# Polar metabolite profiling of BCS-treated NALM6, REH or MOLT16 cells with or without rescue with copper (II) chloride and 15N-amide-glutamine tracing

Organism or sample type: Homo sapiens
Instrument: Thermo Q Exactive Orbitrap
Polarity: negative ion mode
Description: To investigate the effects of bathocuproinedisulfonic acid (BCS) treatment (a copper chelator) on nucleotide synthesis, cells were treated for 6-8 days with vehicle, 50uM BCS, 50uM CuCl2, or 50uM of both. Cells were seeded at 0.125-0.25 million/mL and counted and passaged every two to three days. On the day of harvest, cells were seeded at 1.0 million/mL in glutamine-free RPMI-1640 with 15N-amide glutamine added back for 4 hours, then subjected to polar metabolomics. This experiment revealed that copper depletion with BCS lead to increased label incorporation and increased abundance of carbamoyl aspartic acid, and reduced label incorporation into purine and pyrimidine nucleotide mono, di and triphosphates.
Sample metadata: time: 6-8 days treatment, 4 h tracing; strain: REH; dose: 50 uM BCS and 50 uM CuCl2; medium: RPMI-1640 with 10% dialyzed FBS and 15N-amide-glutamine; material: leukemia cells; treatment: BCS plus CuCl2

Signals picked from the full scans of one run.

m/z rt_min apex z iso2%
244.008 4.42 1.2e6 - -
422.997 4.42 1.4e6 - -
258.875 4.42 1.2e6 - -
170.959 4.45 2.1e6 - -
88.107 4.45 1.8e6 - -
198.987 4.45 1.7e6 - -
236.969 4.45 1.5e6 - -
257.948 4.45 1.5e6 - -
307.127 4.45 1.2e6 - -
243.991 4.47 1.5e6 - -
88.106 4.47 1.5e6 - -
394.878 4.47 1.4e6 - -
126.988 4.47 1.3e6 - -
173.008 4.49 2.2e6 - -
178.989 4.49 2.2e6 - -
230.996 4.49 1.7e6 - -
233.977 4.49 1.7e6 - -
198.015 4.52 2.0e6 - -
257.943 4.52 1.7e6 - -
205.983 4.52 1.5e6 - -
306.843 4.52 1.3e6 - -
218.991 4.54 2.0e6 - -
307.128 4.54 1.7e6 - -
246.985 4.57 2.0e6 - -
175.026 4.57 1.9e6 - -
259.966 4.57 1.8e6 - -
416.948 4.57 1.7e6 - -
394.916 4.57 1.6e6 - -
258.191 4.58 6.3e5 - -
259.964 4.59 2.1e6 - -
217.983 4.59 1.7e6 - -
394.909 4.59 1.4e6 - -
150.003 4.59 1.3e6 - -
139.031 4.61 2.1e6 - -
258.032 4.61 1.7e6 - -
201.998 4.61 1.6e6 - -
258.016 4.61 1.3e6 - -
259.999 4.63 9.2e5 - -
88.107 4.64 1.9e6 - -
153.068 4.64 1.8e6 - -
